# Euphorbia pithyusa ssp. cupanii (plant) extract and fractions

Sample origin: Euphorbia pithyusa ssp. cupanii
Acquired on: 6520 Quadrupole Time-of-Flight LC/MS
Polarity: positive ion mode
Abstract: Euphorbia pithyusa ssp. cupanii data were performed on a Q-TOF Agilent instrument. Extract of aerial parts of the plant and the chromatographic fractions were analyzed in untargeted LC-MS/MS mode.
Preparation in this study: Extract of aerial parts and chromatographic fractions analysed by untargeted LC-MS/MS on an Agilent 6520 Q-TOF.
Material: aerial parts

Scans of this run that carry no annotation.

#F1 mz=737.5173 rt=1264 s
m/z: 447.2624,263.1465,501.2804,335.1761,378.2215,577.3966,227.1604,519.2846,575.4268,607.3718,151.1296,138.0429,223.1147,405.2514,465.3173,461.2754,573.3737,107.0993,320.1796,263.1635,448.2634,302.2932,307.1748,279.1407,575.4408,575.3812,167.1112,107.1055
Relative intensity: 999,417,385,361,359,336,324,306,306,304,279,271,268,255,240,237,226,220,220,213,211,200,184,183,176,168,160,152

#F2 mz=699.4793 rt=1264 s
m/z: 155.0422,138.0397,333.2144,95.0186,254.1231,527.3106,281.1484,487.2749,573.3477,343.1958,567.3351,79.0239,635.4036,389.2391,607.4028,525.3309,335.1599,653.4098,291.1705,333.2295,335.1732,307.1631,121.1133,247.1431,138.0467,457.2997,457.3083,155.0663
Relative intensity: 999,798,789,630,619,619,555,551,520,489,430,427,397,395,375,366,327,316,265,262,262,260,256,254,249,234,233,230

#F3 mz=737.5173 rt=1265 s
m/z: 447.2469,419.2507,445.2650,349.1732,435.2494,338.1468,279.1336,331.1981,195.1097,363.2281,577.3779,501.2491,451.2406,573.3394,155.9634,461.2690,445.2800,363.6554,573.3547,255.0984,501.2919,311.1627,153.0632,338.1628,607.3593,519.2803,265.1143,487.3201
Relative intensity: 999,519,407,369,363,334,319,302,274,247,239,237,209,208,198,192,187,185,180,165,159,155,154,151,150,128,127,126

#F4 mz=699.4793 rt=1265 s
m/z: 527.3286,333.2271,653.4388,263.1470,181.1006,567.3560,207.1201,138.0447,595.3884,335.2074,175.1290,543.3549,373.2216,503.3262,565.3864,389.2622,149.1507,311.1710,483.3072,351.2051,483.2953,607.3911,55.0636,275.1819,287.1814,613.4081,220.1633,333.2467
Relative intensity: 999,760,727,590,567,555,513,477,459,437,410,392,387,387,386,378,348,342,314,308,302,301,289,285,278,278,275,274

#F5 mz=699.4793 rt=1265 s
m/z: 567.3601,487.2968,635.4257,211.0786,527.3279,303.1809,613.4034,337.2224,567.3759,487.3152,483.3394,209.1344,247.1522,389.2603,121.1151,321.2302,373.2251,421.2798,225.0983,155.0481,607.3925,475.2999,653.4333,471.3315,343.2089,313.2063,79.0675,207.1206
Relative intensity: 999,689,572,571,547,530,527,467,465,329,283,264,261,258,254,246,238,235,224,224,223,219,218,217,209,205,201,193

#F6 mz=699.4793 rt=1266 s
m/z: 527.3265,333.2313,607.3895,567.3572,211.0751,351.2035,303.1779,503.3320,263.1492,281.1568,389.2553,265.1260,607.4069,445.2861,461.3197,577.3669,165.1051,653.4376,69.0808,527.3468,291.1768,139.0512,369.1898,315.2150,351.2372,557.4150,81.0444,461.2809
Relative intensity: 999,894,869,838,836,759,756,623,622,614,546,545,465,452,430,420,389,387,380,378,361,351,350,348,330,329,325,319

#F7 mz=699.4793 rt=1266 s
m/z: 527.3257,503.3261,487.2935,96.0287,139.0531,567.3630,485.3135,613.4069,389.2583,333.2249,415.2344,303.1824,319.1718,607.3997,441.2927,335.1715,209.1374,93.0853,537.3452,461.2771,458.3329,143.1037,69.0811,503.3466,291.1056,347.2076,475.2804,653.4395
Relative intensity: 999,732,713,542,531,526,524,523,474,437,419,407,399,396,395,380,373,369,367,359,354,337,325,325,317,309,301,297

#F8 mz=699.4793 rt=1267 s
m/z: 527.3270,487.2989,73.0778,207.1181,527.3417,361.2219,653.4307,242.1851,461.3145,133.1164,267.1423,333.2338,343.2150,497.3201,365.2275,445.2858,567.3658,555.3585,321.1927,339.2565,461.2767,503.3320,73.0854,487.3375,515.3277,247.1482,333.1872,487.3229
Relative intensity: 999,743,668,623,585,563,504,501,490,430,390,355,353,353,340,340,339,333,328,307,293,290,285,284,274,273,270,266

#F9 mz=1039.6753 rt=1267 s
m/z: 405.2131,569.3730,601.3583,628.4262,389.2547,272.2285,566.3859,601.3826,375.2402,461.3203,679.4610,544.3636,651.4231,685.4225,486.4709,205.1003,693.4397,681.4363,480.1740,481.8842,627.3797,541.3517,182.0699,365.2169,669.4027,501.2737,405.2475,668.2100
Relative intensity: 999,744,646,509,458,445,407,382,374,374,358,356,336,332,303,303,295,289,283,281,267,264,264,256,250,246,237,230

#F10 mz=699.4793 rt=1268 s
m/z: 653.4339,487.2900,515.3288,485.3161,147.1322,527.3295,487.3030,363.1983,567.3660,607.3962,255.1407,315.2121,287.1875,555.3618,377.2203,571.3862,263.1832,155.0496,281.1582,147.1428,333.2223,403.2365,475.2929,555.3757,462.2818,635.4218,391.2366,445.2453
Relative intensity: 999,812,807,787,785,760,687,609,552,537,515,485,475,472,453,447,431,430,426,406,405,390,381,367,363,363,363,362

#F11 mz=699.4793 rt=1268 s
m/z: 567.3601,487.2982,527.3304,653.4359,333.2285,457.2864,138.0442,607.3908,569.3339,348.2086,635.4199,119.1003,387.2378,457.2451,315.2211,567.3802,571.3961,489.3121,553.3788,281.2004,402.2306,235.1532,527.3517,207.1570,443.2733,319.1776,219.1909,445.2821
Relative intensity: 999,945,823,805,724,636,623,609,592,584,543,499,419,392,382,367,363,359,356,351,348,325,323,319,313,308,302,300

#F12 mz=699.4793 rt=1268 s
m/z: 543.3637,335.2073,653.4348,303.1747,315.2150,375.2411,567.3630,531.3580,333.2284,435.2646,527.3282,351.2152,389.2565,375.2056,305.1626,475.2933,579.3915,415.2354,295.1790,121.1151,419.2309,211.0795,207.1178,150.0448,315.2292,515.3235,607.3965,421.2832
Relative intensity: 999,877,835,830,812,785,785,765,762,740,710,684,653,649,630,626,581,575,544,541,531,513,480,435,432,420,408,397

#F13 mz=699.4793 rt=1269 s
m/z: 527.3067,503.3069,513.3233,543.3331,405.2343,303.1676,503.3307,207.1105,139.0444,333.2129,129.0643,555.3397,169.0597,527.3277,301.1534,405.2477,571.3615,607.3696,138.0390,613.3784,515.3017,211.0665,475.2733,287.1718,573.3420,283.1208,457.2660,553.3594
Relative intensity: 999,943,809,796,601,565,534,448,431,407,394,385,382,370,370,348,339,332,306,306,302,299,291,283,282,282,268,264

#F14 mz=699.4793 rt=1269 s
m/z: 375.1985,653.4376,207.1169,595.3928,431.2661,393.2461,487.2955,489.3096,573.3766,527.3268,378.2604,351.2045,463.2980,635.4261,263.1483,543.3633,607.3966,267.1454,155.0482,503.3272,349.1891,613.4052,501.3506,543.3914,257.1768,281.1589,378.2745,595.4111
Relative intensity: 999,991,865,857,811,707,682,649,626,618,606,605,551,546,509,497,494,463,461,460,449,444,440,438,437,432,420,418

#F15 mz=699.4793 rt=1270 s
m/z: 573.3649,435.2646,503.3232,138.0444,351.1661,155.0480,388.2454,543.3566,515.3288,335.2084,510.3608,319.1734,212.0858,55.0285,151.0521,343.2124,487.2933,555.3524,613.4113,653.4302,337.2231,499.2989,445.2970,611.4324,96.0334,527.3676,607.3913,388.2582
Relative intensity: 999,792,730,670,669,663,655,649,619,590,586,585,578,545,541,533,530,529,527,488,486,483,476,475,466,458,454,439

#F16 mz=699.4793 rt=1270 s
m/z: 555.3561,487.2986,503.3205,543.3557,431.2659,595.3873,607.3960,107.1000,457.2821,373.2226,517.3354,474.3209,138.0450,249.1664,247.1483,555.3820,653.4301,527.3255,461.3170,333.2252,308.1841,403.2335,471.3038,348.1789,405.2456,317.1580,139.0525,243.1778
Relative intensity: 999,917,797,765,595,592,546,541,533,527,523,512,499,454,440,423,401,399,384,378,370,367,343,320,317,306,300,294

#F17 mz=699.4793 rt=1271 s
m/z: 573.3747,635.4280,503.3303,653.4484,95.0239,653.4352,487.2960,527.3277,567.3682,443.2610,461.2716,497.3505,555.3598,375.2022,247.1522,335.2064,389.2946,543.3629,125.0348,463.2990,498.3581,263.1474,403.2266,261.1655,525.3438,319.1742,347.2083,315.2180
Relative intensity: 999,875,749,580,562,549,528,522,521,446,443,438,391,380,379,376,342,328,323,311,297,285,271,270,248,241,240,233

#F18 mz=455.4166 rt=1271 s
m/z: 107.0985,121.1152,81.0811,107.1054,67.0667,119.1002,109.1159,173.1506,123.1314,181.1181,199.1682,135.1369,172.1434,235.1876,149.1485,185.1490,223.1871,69.0822,295.2288,177.1437,71.0600,133.1144,109.1225,135.1470,107.1224,119.1072,156.1111,240.2120
Relative intensity: 999,722,514,496,427,419,417,402,367,302,295,251,217,216,209,200,199,190,168,149,130,127,123,120,120,117,115,105

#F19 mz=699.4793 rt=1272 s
m/z: 527.3058,461.2585,653.4062,487.2776,463.2735,389.2071,471.2740,531.3318,211.0703,567.3397,349.2100,253.1143,389.2437,319.1634,483.3133,107.0944,337.2105,573.3453,475.2763,431.2144,359.1895,333.1798,323.1499,515.3035,527.3414,483.1134,543.3370,543.3559
Relative intensity: 999,974,741,732,630,609,528,526,511,474,457,379,349,324,303,300,279,272,268,261,257,257,256,254,254,252,244,241

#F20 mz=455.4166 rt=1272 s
m/z: 109.1106,279.2199,119.0954,159.1270,187.1573,147.1293,267.2188,97.1106,135.1276,146.1193,121.1093,133.1105,107.0943,169.1095,157.1127,69.0784,67.0649,131.0956,227.1886,57.0795,81.0790,142.0884,55.0622,83.0937,95.0945,158.1186,224.1694,107.1007
Relative intensity: 999,593,572,542,516,459,382,360,358,349,347,334,320,312,246,243,235,233,229,225,221,220,210,208,198,193,189,183

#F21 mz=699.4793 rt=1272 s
m/z: 527.3248,607.3887,567.3640,613.4039,487.2947,402.2226,485.3208,139.0527,135.1307,207.1216,573.3701,595.3931,435.2651,391.1957,503.3235,653.4398,527.3447,180.0915,138.0425,483.3387,613.4240,581.3757,461.2802,287.1810,623.4268,537.3444,487.3103,489.3144
Relative intensity: 999,957,892,882,882,714,664,637,627,618,592,584,534,519,487,484,466,423,408,404,400,395,392,386,383,354,354,332

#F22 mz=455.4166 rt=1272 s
m/z: 109.1150,131.1006,69.0818,105.0837,145.1165,93.0837,81.0827,173.1488,147.1344,57.0802,95.0983,185.1501,55.0646,123.1305,205.1776,171.1323,201.1481,109.1244,157.1195,145.1237,169.1189,159.1337,133.1156,155.1020,213.1845,121.1163,183.1338,135.1329
Relative intensity: 999,704,692,561,516,498,431,422,370,345,335,316,313,290,256,249,233,213,199,198,189,187,163,156,149,144,139,138

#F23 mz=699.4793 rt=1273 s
m/z: 613.4047,573.3716,389.2200,635.4228,567.3634,653.4313,463.2963,487.3306,527.3294,459.2933,607.3881,653.4426,445.2900,635.4373,489.3094,595.3972,595.3779,543.3632,406.2898,555.3625,487.2974,489.3219,95.0255,459.3089,335.2034,525.3494,443.3019,447.2949
Relative intensity: 999,932,822,637,634,506,482,479,467,448,446,446,437,434,395,392,385,367,364,361,340,321,320,320,316,299,287,272

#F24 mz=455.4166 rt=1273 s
m/z: 95.0986,93.0828,107.0991,171.1323,133.1170,81.0824,119.0994,105.0825,171.1411,109.1158,143.1017,69.0827,187.1659,185.1493,173.1506,157.1180,95.1067,213.1839,81.0905,147.1340,145.1160,107.1089,212.1765,170.1296,121.1159,159.1338,123.1333,171.1583
Relative intensity: 999,817,595,504,501,498,408,387,362,354,347,344,313,283,277,230,213,190,180,175,174,172,170,170,142,140,140,133

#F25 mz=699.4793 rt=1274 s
m/z: 567.3611,503.3309,527.3282,607.3905,251.1462,463.2948,555.3538,263.1441,525.3518,541.5703,567.3955,526.3534,595.3981,613.4077,151.0518,487.2975,443.3023,302.1753,433.2802,485.2786,567.4116,335.1716,207.1169,539.3690,501.3108,485.3193,242.1876,305.1470
Relative intensity: 999,656,537,415,387,299,294,288,264,263,261,260,260,248,244,236,236,229,225,218,214,213,212,210,210,200,187,183

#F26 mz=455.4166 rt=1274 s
m/z: 105.0846,95.0984,119.1000,123.1311,185.1505,173.1504,159.1343,109.1148,93.0828,67.0660,107.0990,55.0639,175.1663,133.1175,158.1258,135.1327,81.0823,121.1162,145.1162,157.1151,123.0932,174.1578,161.1480,199.1662,137.1104,131.1008,69.0820,224.1738
Relative intensity: 999,739,703,638,543,480,426,410,359,344,325,314,304,297,276,268,260,255,246,220,220,201,192,190,181,181,169,162

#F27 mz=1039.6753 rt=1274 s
m/z: 483.3471,652.4245,567.3582,331.2111,699.4186,653.3979,319.1707,247.1818,565.3835,359.2055,455.3029,188.7875,531.3216,688.1289,655.4003,641.3557,655.4170,523.3765,659.3892,684.4731,359.2203,247.1524,531.3825,517.3140,626.7622,515.3644,55.0640,682.7959
Relative intensity: 999,908,716,711,648,542,492,450,407,401,383,341,318,307,306,305,301,300,298,294,284,279,279,274,265,261,259,257

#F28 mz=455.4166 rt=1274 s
m/z: 95.0986,119.1003,121.1167,69.0812,173.1504,145.1167,105.0826,93.0824,81.0826,149.1487,79.0670,59.0600,175.1647,55.0646,133.1164,107.1011,109.1158,147.1342,171.1360,131.0999,95.1050,197.1511,198.1586,95.1165,123.1321,105.0913,320.2723,225.1820
Relative intensity: 999,761,588,489,487,463,462,436,419,333,309,299,298,273,240,228,227,199,190,169,168,165,156,141,134,131,130,126

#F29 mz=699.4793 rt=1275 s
m/z: 567.3542,527.3282,267.1412,567.3735,463.2884,487.2992,253.1251,607.3967,613.4079,515.3243,461.2751,449.2711,431.2654,333.1842,543.3584,322.1627,377.2560,653.4377,503.3341,488.3002,319.1808,573.3640,417.2869,613.3911,555.3546,247.1557,247.1474,267.1525
Relative intensity: 999,749,433,416,379,377,275,265,260,254,249,243,240,224,216,211,205,198,196,188,185,180,180,179,171,169,166,165

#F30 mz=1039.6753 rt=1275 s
m/z: 91.0677,185.1186,309.1505,539.3659,247.1490,413.2849,697.4576,331.2148,335.2074,682.4645,333.2274,429.2956,545.3611,243.1125,413.3010,682.4807,630.3925,445.3225,629.4324,693.4359,335.2215,684.4141,613.4062,333.2411,309.1826,360.4091,654.8517,697.4854
Relative intensity: 999,968,890,579,513,492,481,462,436,413,372,342,320,313,313,286,278,270,262,259,245,239,239,233,228,214,195,194

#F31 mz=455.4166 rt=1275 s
m/z: 119.0949,95.0949,107.0953,109.1116,57.0782,147.1281,91.0642,173.1424,133.1105,121.1119,83.0939,171.1262,55.0622,131.0938,161.1440,149.1070,199.1591,81.0802,223.1806,67.0631,157.1113,117.0779,93.0791,321.2682,69.0805,184.1378,169.1106,229.2056
Relative intensity: 999,697,589,589,575,523,499,396,348,313,301,299,293,275,274,262,236,232,222,213,200,193,180,180,176,165,163,161

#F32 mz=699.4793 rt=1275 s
m/z: 527.3081,567.3361,487.2783,107.0960,653.4116,555.3345,613.3800,515.3034,223.1447,461.2603,528.3138,279.1308,487.3008,407.2142,319.1625,573.3503,611.3569,155.0400,567.3679,635.4105,595.3647,375.1920,431.2577,470.3105,607.3622,240.1976,475.2610,585.3837
Relative intensity: 999,927,583,482,417,331,303,291,284,272,252,250,245,245,243,228,226,226,219,215,210,207,185,161,158,154,151,140

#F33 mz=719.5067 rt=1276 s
m/z: 322.1465,81.0789,279.1309,375.2610,373.2415,207.1095,162.1128,631.3842,239.1413,589.3853,434.2761,685.4544,559.3733,81.0857,607.3863,591.3754,487.2763,505.2892,557.3588,686.4769,513.3208,503.2822,263.1438,557.3965,449.2672,319.1648,346.2586,543.3002
Relative intensity: 999,814,625,595,570,538,518,514,505,488,419,415,376,370,363,362,353,347,334,320,295,286,282,277,271,251,244,230

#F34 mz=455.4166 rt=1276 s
m/z: 109.1109,119.0951,55.0630,69.0779,93.0797,105.0807,95.0956,159.1266,147.1265,121.1111,149.1442,209.1426,186.1504,145.1111,185.1432,109.1182,211.1580,81.0792,83.0934,107.0961,223.1802,57.0786,161.1428,69.0848,141.0795,225.1759,158.1202,243.1858
Relative intensity: 999,964,759,731,679,618,564,540,476,414,375,368,309,301,299,298,268,257,254,253,243,233,218,217,210,208,206,203

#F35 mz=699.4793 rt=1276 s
m/z: 567.3391,487.2767,527.3089,573.3483,613.3826,447.2426,377.1951,375.1900,343.1993,119.0957,503.3086,555.3286,485.2963,417.2690,335.1561,488.2793,595.3801,417.2327,225.0871,323.1915,567.3740,511.3116,527.3267,573.3685,96.0270,515.3485,239.1500,457.2708
Relative intensity: 999,906,878,545,450,419,406,285,281,280,261,260,256,229,205,199,185,177,176,170,169,167,166,164,161,159,149,141

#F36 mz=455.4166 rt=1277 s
m/z: 105.0838,95.0989,67.0658,83.0987,81.0829,171.1327,145.1183,121.1161,57.0806,109.1162,119.1000,189.1827,123.1332,133.1157,55.0643,198.1582,200.1769,131.1019,173.1510,71.0966,129.0831,57.0856,143.1021,203.2015,93.0810,95.1086,105.1037,147.1342
Relative intensity: 999,740,733,579,538,378,320,320,306,300,290,265,248,240,240,209,206,205,203,197,197,186,183,160,160,145,142,135

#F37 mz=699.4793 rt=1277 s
m/z: 567.3611,447.2632,527.3257,487.2996,415.2355,483.3289,573.3689,653.4372,501.3121,335.2078,165.0697,443.2585,445.2907,339.1088,421.2439,313.2978,555.3572,573.3919,337.2208,361.1839,431.3065,335.2252,527.3583,335.1686,165.0804,567.3845,635.4279,487.3234
Relative intensity: 999,869,705,658,600,502,479,409,384,366,277,267,247,240,229,229,224,214,201,199,194,193,188,175,174,174,173,168

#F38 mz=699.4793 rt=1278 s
m/z: 447.2605,487.2982,567.3627,527.3254,95.0983,447.2942,391.2352,97.0788,336.1757,461.2751,573.3708,115.0545,567.4009,375.2038,637.4565,361.2254,417.2545,335.1739,515.3405,528.3259,457.3002,497.3767,573.3898,97.0884,653.4448,475.2954,613.3984,198.0678
Relative intensity: 999,901,777,659,539,498,471,464,424,372,357,340,321,319,300,297,292,291,291,249,247,229,199,199,198,172,169,164

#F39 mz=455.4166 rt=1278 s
m/z: 81.0811,109.1151,105.0831,107.1005,95.0630,147.1341,97.1142,67.0665,119.1003,193.1429,135.0946,135.1333,209.1551,321.2831,279.2304,157.1164,131.1002,390.7099,263.2042,163.0900,55.0668,193.1541,163.9766,95.0813,173.1504,238.8784,253.7758,109.1324
Relative intensity: 999,992,926,899,862,595,549,447,444,418,385,367,362,337,336,326,280,275,244,223,202,201,198,188,179,169,161,155

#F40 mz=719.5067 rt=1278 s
m/z: 319.2497,338.2339,319.2636,531.3550,531.3905,575.3871,405.2485,279.2542,561.4070,107.1003,290.1720,477.2803,392.2784,589.3685,338.2460,501.3362,531.3334,389.2602,359.1392,531.4110,489.2624,557.4027,461.3212,559.3830,333.2295,475.2952,501.3539,471.1801
Relative intensity: 999,463,424,400,380,355,337,334,325,319,308,304,297,289,283,275,263,254,240,235,227,220,215,193,186,185,184,179

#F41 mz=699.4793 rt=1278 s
m/z: 487.2939,613.4056,447.2594,503.3320,435.2634,515.3244,527.3267,166.1102,567.3625,613.4329,264.2654,193.1007,247.1686,517.3388,527.3424,237.0942,515.3461,530.3442,459.3018,249.0911,80.9604,639.4593,573.3744,611.4020,259.1505,447.2832,487.3380,444.2400
Relative intensity: 999,669,440,346,330,321,317,302,293,283,281,245,233,225,224,214,213,213,199,198,194,185,179,172,168,166,165,157

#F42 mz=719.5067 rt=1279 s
m/z: 105.0824,175.1293,232.1997,559.3829,337.2238,575.3782,393.2127,323.1692,93.0812,105.0895,237.1290,83.0985,175.1399,405.2489,547.3915,393.1797,221.0987,515.3643,379.2285,58.0744,307.1750,461.2707,418.2946,545.3808,237.1391,393.2530,560.0820,447.2910
Relative intensity: 999,790,765,710,676,607,603,559,551,543,520,516,509,500,467,451,387,387,366,361,352,347,340,319,302,265,243,237

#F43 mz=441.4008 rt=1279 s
m/z: 95.0995,105.0835,109.1156,119.1012,81.0820,135.1327,107.1019,69.0823,149.1106,147.1344,81.0880,93.0818,185.1472,137.1472,105.0930,148.1353,135.1430,107.1093,123.1338,269.2116,109.1339,227.2007,149.1230,133.1176,200.1728,137.1585,109.1432,119.1115
Relative intensity: 999,805,791,709,547,491,447,394,315,289,282,281,267,262,252,251,246,231,210,202,197,196,175,160,143,141,114,105

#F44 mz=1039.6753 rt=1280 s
m/z: 673.4617,651.4136,679.4482,523.2989,642.4117,261.1625,121.1161,368.2032,697.4640,477.2701,699.4705,642.8271,407.2651,139.0302,596.3573,679.4933,611.3392,349.2278,635.6559,673.4921,316.1923,642.4330,681.4463,368.2161,634.4595,537.2108,497.3435,269.0673
Relative intensity: 999,822,692,563,554,536,526,496,479,464,453,444,432,417,402,388,380,373,369,356,333,320,319,318,316,280,275,268

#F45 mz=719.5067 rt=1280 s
m/z: 263.1476,139.0547,393.2885,79.0275,589.3660,685.5004,543.3138,311.1716,420.2684,559.3890,503.3569,366.2592,155.1219,263.1608,219.1192,601.4446,335.2317,445.2768,245.2059,631.4288,393.3046,79.0344,613.3895,571.3482,685.5176,138.0448,585.4083,589.3852
Relative intensity: 999,602,557,493,462,444,431,425,413,410,394,360,344,337,319,318,312,287,281,273,262,249,248,228,222,218,211,204

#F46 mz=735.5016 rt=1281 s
m/z: 363.1865,253.1204,95.1277,362.1761,239.1146,95.0946,395.1703,319.7256,253.1374,311.1525,333.1787,374.1792,391.2195,601.3769,363.2028,362.1941,365.2350,449.2810,435.2420,476.0460,463.2683,391.2338,374.1998,311.1627,281.9548,202.1478,585.2422,394.1266
Relative intensity: 999,799,547,490,477,456,404,341,340,325,317,312,302,294,291,279,257,241,234,215,203,185,179,176,172,170,157,150

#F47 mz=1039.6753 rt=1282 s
m/z: 620.6074,445.2432,485.3091,453.2973,181.0670,349.2255,220.1630,677.4366,589.3898,445.2576,485.3271,107.1005,529.3469,407.2328,558.3801,527.3264,377.2523,445.2880,421.2432,677.4536,667.4422,307.2133,527.3732,407.2496,600.1040,675.4122,641.4313,292.1785
Relative intensity: 999,631,601,558,481,408,407,369,356,350,333,290,274,271,269,258,237,230,225,202,202,187,169,160,152,152,151,136

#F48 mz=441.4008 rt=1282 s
m/z: 81.0816,159.1327,69.0463,143.1003,107.1003,135.1316,123.1335,109.1145,93.0835,147.1328,121.1165,189.1822,149.1469,170.1221,137.1133,109.1245,93.0896,57.0800,159.1410,123.0972,123.1468,354.3464,81.1000,133.1152,97.1140,159.1535,170.1312,121.1274
Relative intensity: 999,627,568,443,418,404,394,385,336,334,239,230,219,206,204,193,180,176,174,172,150,148,131,126,117,110,110,108

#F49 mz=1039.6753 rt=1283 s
m/z: 272.1587,635.4066,261.1717,207.1169,652.3909,272.1701,277.1675,588.3982,631.3976,55.0281,363.2743,457.2897,591.3820,665.3929,653.3967,371.2478,537.3832,412.4644,667.4466,349.3188,665.4100,331.2134,569.3786,498.3199,671.6642,641.4325,200.1006,591.4019
Relative intensity: 999,919,885,735,713,647,613,597,594,550,542,528,514,512,484,479,402,378,373,366,364,322,311,280,269,263,262,251

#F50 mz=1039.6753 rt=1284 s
m/z: 601.3374,195.1151,125.1112,542.3889,585.3707,445.2511,695.4819,569.3748,587.3917,663.4664,615.3799,531.3658,349.2247,445.2846,585.4114,621.3998,247.1548,684.1615,209.1273,280.1232,221.2015,336.1775,396.7250,609.4094,497.3097,601.3664,559.3575,501.2726
Relative intensity: 999,913,805,728,675,635,629,568,555,535,525,501,489,483,470,463,454,429,425,423,398,370,369,366,358,358,336,333

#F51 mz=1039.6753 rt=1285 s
m/z: 683.4480,615.3850,207.0803,542.3894,159.1351,207.0896,679.4452,597.3711,131.1019,698.4337,370.1096,569.3568,431.2625,592.3887,479.2856,459.2608,587.3900,593.3767,531.3219,679.4620,573.3721,349.2552,583.3969,542.4058,529.3044,457.5495,557.3613,585.3301
Relative intensity: 999,704,638,400,364,335,324,279,271,270,270,269,261,261,257,250,245,232,218,213,210,205,199,196,192,191,190,185
